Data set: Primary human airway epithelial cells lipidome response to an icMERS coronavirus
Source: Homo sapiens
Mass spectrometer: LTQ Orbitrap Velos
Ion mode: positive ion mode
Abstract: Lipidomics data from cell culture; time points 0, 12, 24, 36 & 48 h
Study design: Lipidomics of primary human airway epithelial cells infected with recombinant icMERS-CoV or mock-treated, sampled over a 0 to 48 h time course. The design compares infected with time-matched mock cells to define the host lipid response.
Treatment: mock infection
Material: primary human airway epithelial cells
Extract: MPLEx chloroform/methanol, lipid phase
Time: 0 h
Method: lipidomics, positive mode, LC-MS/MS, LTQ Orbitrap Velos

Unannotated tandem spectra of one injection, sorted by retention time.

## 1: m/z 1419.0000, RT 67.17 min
[300.0884, 31],[453.0179, 28],[516.3691, 35],[593.5863, 62],[806.6785, 73]
[826.7739, 100],[918.5922, 28],[949.9650, 34],[1137.1465, 34],[1210.1729, 51]

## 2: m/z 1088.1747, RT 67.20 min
[476.3735, 37],[477.3729, 14],[490.4126, 10],[502.5323, 15],[503.4041, 10]
[504.5021, 18],[524.6686, 100],[564.7756, 32],[1070.0087, 31],[1071.0652, 23]

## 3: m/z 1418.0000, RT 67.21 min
[641.9776, 28],[753.5140, 36],[806.6837, 31],[814.6791, 35],[839.6078, 26]
[843.5020, 43],[1131.7440, 29],[1213.9999, 40],[1256.1708, 33],[1400.2867, 100]

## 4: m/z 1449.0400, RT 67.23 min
[573.5408, 66],[578.6889, 28],[848.5508, 30],[849.6027, 54],[855.4863, 38]
[875.6034, 100],[876.8085, 25],[903.4423, 31],[1306.4819, 25],[1431.4315, 30]

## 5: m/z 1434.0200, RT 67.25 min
[575.6325, 45],[821.6897, 39],[830.5692, 74],[831.7621, 43],[849.6591, 64]
[859.5067, 63],[887.5708, 74],[1356.9746, 42],[1398.1818, 50],[1416.0764, 100]

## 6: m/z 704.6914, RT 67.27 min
[184.0322, 33],[184.9961, 5],[364.2911, 5],[365.2704, 9],[366.3145, 6]
[392.3521, 5],[563.5662, 7],[579.5085, 9],[686.7341, 100],[687.6390, 10]

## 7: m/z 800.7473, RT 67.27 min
[184.0625, 100],[184.8770, 4],[364.1944, 6],[392.4118, 14],[409.4253, 7]
[518.5680, 42],[548.4283, 9],[659.6924, 36],[782.8011, 47],[783.7834, 6]

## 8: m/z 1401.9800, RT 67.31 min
[684.4842, 50],[850.6709, 48],[851.8229, 100],[852.6437, 97],[853.6748, 80]
[868.8502, 43],[1044.9004, 41],[1203.0789, 43],[1219.1727, 43],[1394.3282, 45]

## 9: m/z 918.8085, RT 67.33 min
[601.6673, 17],[619.2742, 14],[637.5924, 23],[787.7496, 19],[855.9589, 22]
[859.7950, 20],[860.8143, 14],[883.8998, 100],[901.0920, 47],[901.9567, 29]

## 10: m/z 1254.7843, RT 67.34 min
[325.1194, 100],[457.2134, 43],[533.3808, 49],[561.3651, 55],[644.5760, 54]
[925.6815, 71],[988.8300, 40],[1003.7375, 85],[1081.7477, 92],[1237.2749, 76]

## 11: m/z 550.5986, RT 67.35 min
[267.2685, 10],[270.3158, 11],[294.3156, 95],[296.3315, 100],[298.3111, 17]
[300.3265, 23],[532.5829, 93]

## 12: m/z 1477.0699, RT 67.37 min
[575.6250, 27],[601.6479, 27],[603.7166, 32],[849.6162, 59],[875.6432, 100]
[876.7072, 38],[877.6484, 82],[901.6677, 28],[902.5426, 26],[903.6428, 62]

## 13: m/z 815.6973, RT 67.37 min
[184.0135, 99],[185.0400, 10],[631.6406, 100],[632.3802, 2],[675.8063, 2]
[798.7753, 24],[799.7917, 3]

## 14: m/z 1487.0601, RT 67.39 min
[601.8149, 38],[881.7780, 34],[885.6393, 74],[896.8260, 40],[899.5750, 100]
[911.5023, 59],[912.6595, 41],[1197.3346, 35],[1414.3832, 33],[1469.3087, 63]

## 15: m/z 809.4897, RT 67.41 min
[146.9823, 8],[184.0735, 9],[262.2536, 20],[263.2565, 9],[264.2692, 100]
[265.2725, 47],[340.0082, 6],[526.5016, 7],[527.5024, 11],[529.5173, 9]

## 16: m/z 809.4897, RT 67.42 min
[264.2513, 56],[265.2764, 18],[417.4778, 39],[435.4265, 100],[526.5143, 90]
[527.5530, 62],[528.5709, 58],[529.5416, 45],[750.6360, 39],[792.6633, 19]

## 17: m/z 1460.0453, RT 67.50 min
[842.6531, 51],[858.6696, 100],[861.7799, 88],[867.6770, 69],[871.6804, 63]
[885.7506, 86],[897.7208, 61],[1148.1577, 57],[1400.7374, 55],[1442.2351, 87]

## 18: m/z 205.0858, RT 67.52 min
[56.0024, 7],[117.1043, 7],[127.1586, 7],[130.1384, 14],[135.0542, 44]
[149.0784, 100],[150.1663, 8],[164.0309, 14],[167.9871, 6],[187.1943, 38]

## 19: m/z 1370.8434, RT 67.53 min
[454.4236, 25],[521.5830, 35],[630.8069, 25],[823.6780, 40],[848.1556, 24]
[1084.1659, 32],[1260.5216, 25],[1311.3525, 26],[1312.9696, 22],[1354.4091, 100]

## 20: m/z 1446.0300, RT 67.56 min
[853.5643, 100],[854.5474, 25],[867.7852, 26],[868.7839, 26],[869.6912, 33]
[871.5750, 92],[872.5371, 24],[873.9187, 41],[879.8464, 30],[1428.2184, 59]

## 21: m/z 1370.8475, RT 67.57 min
[533.4875, 42],[780.6768, 47],[796.7653, 58],[849.5277, 100],[966.1543, 49]
[1252.2988, 51],[1310.4510, 53],[1336.3765, 50],[1352.5898, 93],[1353.3647, 69]

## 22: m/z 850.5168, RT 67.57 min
[106.9066, 7],[146.9824, 9],[184.0733, 100],[274.9694, 45],[283.2655, 7]
[457.1797, 7],[576.5070, 24],[585.8500, 6],[667.6230, 17],[844.5688, 7]

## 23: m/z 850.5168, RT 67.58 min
[283.2460, 7],[575.6934, 7],[576.5807, 100],[577.7282, 8],[789.7202, 8]
[790.7676, 9],[791.6771, 83],[832.0231, 18],[832.9708, 57],[833.8181, 11]

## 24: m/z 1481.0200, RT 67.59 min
[603.6851, 39],[604.6255, 25],[849.6306, 3],[859.5991, 5],[860.6328, 4]
[877.6047, 100],[878.6086, 77],[879.5216, 4],[905.6526, 3],[906.7352, 2]

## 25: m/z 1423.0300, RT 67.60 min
[575.6190, 43],[576.6520, 24],[821.6201, 20],[846.7751, 13],[847.5781, 37]
[848.5999, 50],[849.5551, 100],[850.6050, 35],[875.6676, 23],[876.7040, 30]

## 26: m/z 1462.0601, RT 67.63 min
[603.5646, 49],[861.7147, 74],[863.9733, 36],[886.6848, 73],[887.5634, 100]
[901.7197, 29],[954.9061, 31],[1052.1984, 30],[1376.9697, 30],[1444.6382, 35]

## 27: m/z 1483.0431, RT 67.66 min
[603.9941, 19],[604.6292, 29],[605.5787, 38],[606.6504, 22],[877.2645, 18]
[878.6218, 53],[879.5779, 99],[880.5684, 100],[881.4478, 43],[1466.0746, 16]

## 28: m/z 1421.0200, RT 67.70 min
[818.4808, 33],[829.8938, 35],[847.7328, 62],[848.4462, 64],[850.6438, 53]
[1094.7788, 42],[1139.9757, 40],[1394.2593, 35],[1402.5306, 35],[1403.5010, 100]

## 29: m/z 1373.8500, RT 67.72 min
[326.1970, 53],[872.0378, 62],[1134.8232, 46],[1163.6566, 49],[1212.2496, 79]
[1241.1694, 100],[1292.0026, 57],[1336.9561, 62],[1356.0630, 66],[1357.2963, 50]

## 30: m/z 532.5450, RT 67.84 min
[294.3519, 4],[346.3296, 3],[391.4066, 3],[497.5453, 4],[514.4541, 17]
[515.5631, 100]

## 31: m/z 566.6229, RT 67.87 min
[267.3051, 7],[281.3201, 6],[282.3083, 17],[298.2923, 5],[300.3503, 71]
[310.3473, 7],[370.3965, 34],[547.9554, 6],[548.7799, 30],[549.6368, 100]

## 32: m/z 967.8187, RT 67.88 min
[644.6659, 2],[668.7411, 2],[685.6206, 100],[907.9775, 3],[932.9901, 2]
[949.1312, 4],[949.9900, 12],[950.8226, 5]

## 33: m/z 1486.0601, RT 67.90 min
[447.4491, 59],[602.7365, 99],[603.5944, 50],[607.7544, 67],[885.5299, 100]
[897.7365, 56],[911.8557, 53],[1251.4127, 70],[1300.8743, 48],[1455.6263, 77]

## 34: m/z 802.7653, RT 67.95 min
[184.0096, 64],[184.9138, 5],[520.6112, 13],[522.6210, 22],[533.5823, 8]
[546.6760, 6],[547.5810, 7],[661.7100, 9],[784.8092, 100],[785.7889, 13]

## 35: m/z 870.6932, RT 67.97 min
[184.0524, 100],[184.8324, 10],[551.6515, 3],[588.5953, 3],[685.7395, 41]
[729.8701, 8],[810.7283, 4],[812.9431, 4],[852.8525, 35],[853.9119, 3]

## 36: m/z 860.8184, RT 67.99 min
[184.0840, 27],[264.3148, 51],[526.6222, 47],[554.5756, 42],[578.6948, 35]
[580.6934, 29],[675.7672, 27],[784.8317, 100],[802.8168, 36],[843.0176, 71]

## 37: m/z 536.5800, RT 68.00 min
[281.0474, 15],[503.1674, 25],[504.2469, 5],[519.0087, 100],[519.9960, 12]

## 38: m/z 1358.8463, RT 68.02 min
[325.1992, 99],[429.2253, 93],[561.4119, 62],[562.3843, 62],[587.5540, 83]
[691.5071, 74],[757.6744, 100],[1029.7874, 57],[1108.7694, 80],[1342.4354, 63]

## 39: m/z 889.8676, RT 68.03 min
[575.5450, 6],[590.5181, 11],[603.7683, 7],[604.6730, 5],[784.8745, 100]
[802.8965, 62],[829.8512, 5],[854.8538, 5],[871.9160, 24],[872.9160, 31]

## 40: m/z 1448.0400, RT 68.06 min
[575.8094, 61],[830.3468, 59],[845.5314, 47],[847.7123, 100],[849.7290, 93]
[873.7682, 83],[875.7074, 97],[900.5854, 88],[901.6768, 85],[1301.4037, 54]

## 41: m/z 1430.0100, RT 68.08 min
[578.6681, 49],[851.6519, 49],[852.5533, 100],[853.6187, 63],[879.6692, 30]
[951.8998, 25],[1218.0272, 25],[1354.4161, 28],[1411.3983, 24],[1412.5793, 59]

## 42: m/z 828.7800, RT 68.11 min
[184.0844, 41],[522.6039, 45],[545.5781, 4],[546.6832, 15],[548.6477, 8]
[572.8547, 3],[643.7641, 5],[687.7451, 19],[810.9178, 100],[811.8676, 7]

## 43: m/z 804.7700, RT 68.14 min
[184.0468, 3],[522.6212, 100],[540.6112, 6],[548.6384, 11],[786.8849, 91]
[787.8147, 3]

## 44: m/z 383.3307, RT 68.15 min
[127.1071, 5],[243.1876, 3],[247.2631, 3],[255.3124, 4],[281.2948, 4]
[297.2690, 5],[301.2825, 3],[323.3614, 3],[327.2210, 4],[365.3670, 100]

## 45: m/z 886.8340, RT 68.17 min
[95.0856, 6],[109.1012, 5],[184.0735, 100],[185.0778, 9],[264.2689, 13]
[283.7984, 3],[287.2322, 3],[528.4896, 4],[545.4960, 4],[546.4987, 4]

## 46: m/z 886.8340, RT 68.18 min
[528.4980, 8],[601.5349, 36],[602.5974, 63],[701.7892, 15],[810.7686, 100]
[826.9203, 8],[828.8800, 38],[868.3352, 11],[868.9440, 73],[869.7615, 18]

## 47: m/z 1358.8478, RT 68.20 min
[325.2457, 100],[379.3543, 37],[429.3355, 45],[533.3343, 60],[756.6417, 45]
[899.6071, 56],[1029.7849, 50],[1107.7316, 38],[1340.4977, 66],[1341.3092, 62]

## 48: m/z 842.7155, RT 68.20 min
[184.0513, 100],[185.1219, 5],[587.7407, 5],[602.6727, 5],[603.6772, 5]
[657.7596, 6],[658.7833, 66],[702.8605, 6],[825.8484, 75],[826.9088, 13]

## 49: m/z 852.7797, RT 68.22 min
[184.0763, 18],[546.7180, 12],[569.7017, 16],[570.6728, 34],[579.7672, 11]
[792.7834, 11],[793.7186, 69],[794.6891, 13],[834.8627, 100],[835.7085, 21]

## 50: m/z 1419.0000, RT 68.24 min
[547.6584, 100],[588.3766, 58],[814.7379, 82],[832.7777, 70],[834.6821, 62]
[844.4884, 73],[1120.2152, 93],[1128.2273, 61],[1207.9071, 59],[1275.0234, 63]

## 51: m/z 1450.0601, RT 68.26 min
[95.0857, 6],[237.2215, 5],[256.9584, 11],[265.2529, 4],[274.9695, 100]
[573.4944, 5],[575.5032, 33],[601.5192, 35],[603.5308, 9],[1261.1864, 6]

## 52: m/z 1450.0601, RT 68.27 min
[573.6327, 8],[575.5764, 38],[601.6182, 40],[603.6747, 9],[847.4972, 29]
[849.5991, 79],[874.9728, 9],[875.6045, 100],[877.5551, 19],[903.5752, 12]

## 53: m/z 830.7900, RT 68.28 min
[125.0000, 2],[184.0735, 100],[185.0771, 11],[266.2841, 4],[284.2952, 5]
[530.5312, 4],[548.5408, 39],[812.7845, 8]

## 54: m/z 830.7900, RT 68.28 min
[184.0518, 11],[522.5962, 5],[548.6284, 100],[566.7123, 7],[645.7327, 4]
[689.7804, 7],[812.9027, 94],[813.6595, 5]

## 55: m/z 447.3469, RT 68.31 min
[99.1148, 12],[141.0993, 54],[149.0126, 4],[289.0779, 100],[307.2083, 26]
[429.5169, 3],[430.5079, 3],[431.2370, 2]

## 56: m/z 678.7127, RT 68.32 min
[323.3312, 8],[354.4271, 5],[366.3768, 8],[422.5145, 16],[594.7998, 13]
[643.7520, 16],[646.7759, 10],[650.9052, 6],[660.7827, 100],[661.7242, 89]

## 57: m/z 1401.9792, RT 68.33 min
[823.5757, 26],[824.5128, 30],[840.8975, 34],[853.6805, 34],[880.8861, 26]
[991.9695, 26],[1342.1084, 39],[1363.7228, 32],[1383.4987, 65],[1384.4860, 100]

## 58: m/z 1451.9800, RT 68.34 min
[95.0856, 5],[121.1015, 4],[149.1329, 3],[256.9588, 11],[265.2527, 8]
[274.9696, 100],[575.5035, 47],[603.5356, 41],[849.4653, 4],[877.4998, 3]

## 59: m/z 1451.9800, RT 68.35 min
[575.5698, 34],[603.5917, 34],[831.5162, 5],[848.8899, 5],[849.5209, 77]
[850.4102, 6],[851.5094, 3],[859.6478, 5],[876.7595, 8],[877.5978, 100]

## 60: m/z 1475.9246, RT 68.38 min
[576.6135, 44],[601.6645, 34],[849.5961, 37],[873.6871, 63],[875.5551, 100]
[876.5089, 85],[877.7405, 40],[900.8101, 41],[901.6542, 40],[903.6487, 36]

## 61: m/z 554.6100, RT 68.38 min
[283.3198, 1],[296.3322, 25],[297.3356, 34],[298.3388, 5],[300.3267, 3]
[301.3304, 4],[535.6025, 16],[536.6062, 7],[554.6161, 100]

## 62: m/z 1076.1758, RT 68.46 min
[268.3004, 10],[296.3316, 29],[300.3264, 4],[490.3086, 7],[506.5666, 5]
[524.5774, 94],[534.5984, 5],[538.5919, 2],[552.6086, 100]

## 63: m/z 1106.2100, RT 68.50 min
[552.7611, 51],[553.6992, 100],[554.6515, 49],[555.3541, 2]

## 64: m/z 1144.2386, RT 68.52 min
[490.4155, 37],[518.4596, 15],[532.4480, 100],[533.5069, 28],[541.5624, 15]
[546.5236, 15],[592.7931, 47],[594.5706, 11],[892.6753, 10],[1126.1329, 23]

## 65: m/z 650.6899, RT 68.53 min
[295.2727, 24],[323.3635, 28],[326.3776, 8],[356.3714, 6],[368.3497, 6]
[386.4510, 7],[590.5012, 7],[592.7085, 92],[632.7361, 100],[633.7391, 17]

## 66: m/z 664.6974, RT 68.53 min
[324.3267, 6],[352.3948, 9],[383.1396, 4],[439.2040, 19],[440.2081, 34]
[495.2664, 43],[496.2697, 100],[551.3287, 5],[552.3333, 25],[646.6846, 10]

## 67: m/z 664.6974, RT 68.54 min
[324.3753, 5],[552.4579, 10],[604.6879, 3],[606.7745, 3],[607.5673, 11]
[608.5022, 100],[611.7569, 5],[629.7374, 46],[646.7503, 21],[647.7115, 21]

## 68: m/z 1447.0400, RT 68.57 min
[843.1123, 100],[853.6396, 80],[858.6343, 50],[871.0448, 68],[871.7977, 94]
[899.8165, 36],[1345.5894, 50],[1361.3170, 39],[1417.8589, 41],[1428.5148, 50]

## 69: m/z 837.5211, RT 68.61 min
[95.0857, 5],[97.1015, 6],[109.1014, 4],[146.9820, 5],[264.2688, 100]
[265.2722, 33],[340.0053, 9],[555.5337, 6],[654.6171, 12],[778.6071, 7]

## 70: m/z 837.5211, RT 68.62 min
[264.2163, 36],[445.4980, 50],[463.5239, 100],[502.4941, 33],[528.5502, 15]
[529.5510, 14],[554.5625, 27],[555.5900, 20],[778.6813, 38],[819.9254, 12]

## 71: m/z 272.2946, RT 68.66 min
[120.9845, 11],[168.1588, 16],[170.1882, 27],[212.1413, 16],[213.0524, 14]
[214.1545, 16],[220.2606, 16],[230.0716, 24],[245.2230, 24],[255.2592, 100]

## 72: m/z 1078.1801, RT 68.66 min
[296.3316, 6],[297.3350, 4],[490.3090, 41],[491.3124, 30],[524.5777, 51]
[525.5814, 99],[526.5846, 48],[552.6089, 48],[553.6122, 100],[554.6155, 54]

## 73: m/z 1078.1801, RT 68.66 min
[392.3642, 2],[490.3648, 32],[491.3773, 28],[492.3471, 2],[524.6857, 50]
[525.6675, 89],[526.6488, 44],[552.7136, 46],[553.6884, 100],[554.6738, 51]

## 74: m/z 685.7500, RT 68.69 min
[132.1384, 18],[133.1417, 7],[552.6095, 5],[553.6118, 39],[554.6152, 100]

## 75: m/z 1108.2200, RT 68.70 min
[296.3337, 3],[297.3342, 3],[536.6005, 2],[552.6079, 16],[553.6121, 66]
[554.6151, 100],[555.6187, 67],[556.6193, 15]

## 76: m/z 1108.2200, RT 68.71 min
[552.7087, 17],[553.7394, 68],[554.6846, 100],[555.6724, 70],[556.6907, 17]
[1108.2283, 3]

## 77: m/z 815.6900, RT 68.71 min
[184.0022, 100],[184.9779, 6],[392.3701, 4],[393.3442, 3],[424.3622, 2]
[630.6359, 9],[757.7441, 3],[797.7964, 34]

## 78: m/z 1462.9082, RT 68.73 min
[561.4790, 68],[589.7153, 68],[849.6418, 47],[861.6122, 94],[863.6711, 65]
[875.5295, 100],[877.7173, 54],[889.6906, 85],[903.7186, 75],[1134.8284, 50]

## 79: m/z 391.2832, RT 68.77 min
[71.0975, 12],[113.0631, 32],[148.9608, 86],[167.0098, 13],[261.0688, 15]
[279.1103, 100],[279.9028, 3],[293.3344, 2],[373.2690, 7]

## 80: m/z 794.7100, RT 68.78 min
[494.5119, 77],[495.4934, 74],[521.5766, 33],[522.5490, 88],[523.5320, 100]
[548.5373, 30],[549.5551, 48],[576.5550, 40],[577.5734, 65],[777.7744, 58]

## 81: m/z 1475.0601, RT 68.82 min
[853.5084, 30],[854.6593, 34],[871.7017, 69],[872.4530, 56],[873.4230, 50]
[876.6097, 32],[882.6156, 46],[899.5590, 26],[900.6575, 100],[1463.6727, 35]

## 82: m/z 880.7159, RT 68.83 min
[197.0514, 17],[235.1928, 4],[237.1553, 7],[277.1579, 4],[441.3895, 4]
[657.6001, 4],[821.7040, 4],[824.7469, 4],[863.0948, 31],[863.8241, 100]

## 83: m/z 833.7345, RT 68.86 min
[184.0688, 35],[355.1321, 27],[356.1556, 14],[549.5386, 12],[648.7513, 18]
[709.8462, 16],[773.9218, 18],[774.6394, 17],[815.7972, 100],[816.8517, 43]

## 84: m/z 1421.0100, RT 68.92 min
[793.8241, 28],[815.6753, 26],[847.6564, 31],[858.9622, 26],[872.9312, 46]
[875.6802, 31],[924.0397, 27],[1121.2478, 29],[1361.2371, 60],[1403.4805, 100]

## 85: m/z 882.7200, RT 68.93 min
[197.0881, 9],[548.6307, 36],[574.6813, 4],[600.6346, 53],[797.7427, 10]
[822.9258, 6],[823.7817, 5],[824.8170, 5],[864.9296, 100],[865.8434, 65]

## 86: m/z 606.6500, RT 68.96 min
[284.3204, 76],[285.0909, 5],[312.3904, 6],[326.3857, 3],[340.3995, 100]
[341.0219, 6],[588.7014, 7],[589.7188, 5]

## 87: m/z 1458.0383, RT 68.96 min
[607.6875, 70],[853.6807, 93],[881.8101, 100],[883.5972, 82],[1244.5348, 94]
[1304.2916, 78],[1384.2585, 74],[1398.4054, 68],[1399.2784, 70],[1440.1407, 96]

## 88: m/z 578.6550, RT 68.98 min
[95.0859, 79],[97.1016, 42],[109.1014, 53],[121.1015, 32],[135.1170, 29]
[265.2530, 35],[294.3160, 52],[312.3264, 35],[324.3630, 60],[560.6136, 100]

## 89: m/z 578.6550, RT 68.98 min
[560.7159, 100],[561.7266, 40]

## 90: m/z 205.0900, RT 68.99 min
[121.1009, 74],[130.1227, 83],[135.1167, 100],[149.1319, 86],[159.1151, 67]
[187.1813, 62],[188.1639, 89]

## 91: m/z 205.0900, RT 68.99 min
[109.0628, 15],[121.0490, 14],[135.1340, 10],[145.1072, 15],[149.0621, 100]
[164.0880, 8],[173.0284, 9],[182.1132, 6],[187.1708, 71],[188.1844, 18]

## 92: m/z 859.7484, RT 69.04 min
[184.0533, 46],[549.6757, 9],[576.7128, 12],[577.7314, 23],[674.7477, 46]
[718.8448, 11],[800.0774, 12],[824.0101, 12],[841.8680, 100],[842.8357, 22]

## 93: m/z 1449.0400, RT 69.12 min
[575.6144, 47],[601.6375, 42],[847.7610, 48],[849.6566, 38],[858.6830, 36]
[874.5743, 65],[875.6146, 100],[876.5732, 37],[1215.9933, 40],[1431.5210, 56]

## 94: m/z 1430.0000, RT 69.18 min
[577.5862, 30],[753.8550, 29],[826.8234, 44],[827.7030, 30],[852.7516, 100]
[853.6348, 79],[854.6641, 35],[1257.0084, 27],[1386.7009, 32],[1412.3728, 34]

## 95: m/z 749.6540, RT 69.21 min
[184.1627, 22],[608.6759, 27],[625.6161, 35],[651.6943, 20],[693.8151, 29]
[706.6163, 14],[707.8074, 35],[730.9015, 10],[731.8422, 100],[732.8743, 16]

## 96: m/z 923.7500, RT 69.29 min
[552.7436, 53],[553.6818, 100],[554.7551, 37],[622.7345, 4],[650.6456, 4]
[838.7445, 5],[865.8772, 47],[905.1548, 4],[905.9353, 21],[906.9092, 19]

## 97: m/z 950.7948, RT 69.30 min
[109.1019, 9],[174.8929, 7],[229.8317, 7],[392.8878, 7],[398.4399, 8]
[430.3051, 8],[440.2593, 8],[552.6082, 88],[553.6111, 100],[937.8886, 7]

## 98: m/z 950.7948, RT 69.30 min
[493.4957, 14],[552.7026, 100],[553.7180, 69],[603.7214, 15],[667.5903, 11]
[791.8641, 9],[865.9244, 11],[915.9236, 9],[932.9666, 21],[933.9340, 10]

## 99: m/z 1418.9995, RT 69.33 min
[788.8082, 35],[843.6742, 45],[1081.7401, 44],[1113.1646, 42],[1334.3315, 33]
[1359.4250, 63],[1382.6835, 40],[1400.2068, 48],[1401.2443, 100],[1402.4958, 87]

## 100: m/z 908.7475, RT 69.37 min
[197.0842, 53],[600.6771, 19],[626.7072, 76],[628.7720, 69],[823.7172, 29]
[845.8679, 20],[863.8188, 100],[890.4202, 19],[891.0465, 82],[891.9419, 72]

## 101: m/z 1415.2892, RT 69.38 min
[607.7842, 51],[785.9109, 60],[810.6718, 38],[829.4568, 51],[1309.3226, 45]
[1358.6729, 40],[1370.5370, 68],[1372.5068, 37],[1380.4702, 52],[1398.4629, 100]

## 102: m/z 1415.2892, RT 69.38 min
[577.6884, 38],[786.7245, 40],[828.4653, 41],[838.6793, 56],[839.5250, 27]
[872.8358, 25],[1355.0868, 43],[1379.4453, 28],[1397.3745, 100],[1398.4486, 66]

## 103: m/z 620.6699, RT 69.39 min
[284.3575, 100],[590.7435, 5],[602.7343, 18],[603.7696, 14]

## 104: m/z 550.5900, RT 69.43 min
[265.3181, 12],[282.3488, 16],[296.3517, 8],[300.3586, 100],[532.6665, 47]
[533.4849, 10]

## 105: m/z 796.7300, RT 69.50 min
[496.5078, 76],[497.5107, 74],[522.5444, 44],[523.5275, 54],[525.5615, 30]
[550.5675, 81],[551.5402, 100],[578.6066, 29],[579.5734, 47],[779.7922, 35]

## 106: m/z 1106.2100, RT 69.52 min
[296.3309, 3],[297.3368, 2],[552.6078, 54],[553.6116, 100],[554.6149, 49]

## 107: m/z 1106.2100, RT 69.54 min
[552.7300, 49],[553.6974, 100],[554.6712, 46]

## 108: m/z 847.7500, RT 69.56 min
[547.6245, 35],[548.5576, 62],[574.8367, 4],[575.6180, 47],[576.5696, 100]
[577.5474, 10],[578.5704, 9],[604.5974, 7],[812.8047, 3],[830.8180, 39]

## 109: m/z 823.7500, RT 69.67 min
[522.5569, 62],[523.5663, 100],[524.5585, 74],[549.5760, 30],[550.6093, 60]
[551.5975, 87],[552.5724, 68],[577.5956, 48],[578.6196, 56],[806.8206, 60]

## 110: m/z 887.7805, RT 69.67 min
[95.0858, 8],[184.0736, 100],[185.0771, 17],[203.9418, 7],[215.1431, 7]
[268.7552, 8],[371.4440, 7],[443.3425, 7],[558.5981, 7],[653.7349, 8]

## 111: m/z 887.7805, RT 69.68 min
[587.6303, 16],[588.6489, 18],[589.7098, 17],[602.7094, 14],[604.7478, 12]
[605.5930, 13],[616.6387, 12],[827.8357, 17],[869.8975, 100],[870.9374, 78]

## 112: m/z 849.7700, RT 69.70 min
[548.5728, 40],[549.5712, 71],[550.5744, 63],[551.5750, 12],[575.6083, 17]
[576.6310, 49],[577.6098, 100],[578.5887, 88],[604.6383, 13],[832.8522, 65]

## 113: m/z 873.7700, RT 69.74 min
[573.6346, 40],[574.6099, 71],[575.6241, 41],[576.6115, 76],[601.6609, 36]
[602.6455, 75],[603.6315, 11],[604.6381, 17],[838.8810, 12],[856.8856, 100]

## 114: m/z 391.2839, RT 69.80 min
[113.0534, 28],[148.9883, 83],[166.9886, 16],[260.9771, 23],[279.1415, 100]
[373.3111, 6]

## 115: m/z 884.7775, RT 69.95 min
[561.5895, 35],[575.5738, 59],[585.5701, 22],[587.6001, 17],[589.6240, 26]
[602.6869, 18],[613.6068, 23],[615.6083, 21],[867.1349, 16],[867.8579, 100]

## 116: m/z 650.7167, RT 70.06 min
[153.0854, 3],[295.3234, 24],[300.3407, 3],[323.3762, 26],[328.3580, 6]
[356.4268, 7],[367.3681, 10],[368.3869, 17],[632.6627, 28],[633.7449, 100]

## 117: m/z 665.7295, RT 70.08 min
[300.3462, 6],[409.3813, 10],[553.4108, 9],[577.4966, 4],[608.3218, 28]
[609.4637, 100],[630.6427, 12],[646.9925, 19],[647.7367, 38],[648.7120, 25]

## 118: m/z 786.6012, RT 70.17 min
[184.0334, 100],[184.8929, 3],[504.5373, 3],[522.4980, 3],[645.7147, 2]
[768.0150, 4],[768.8457, 11]
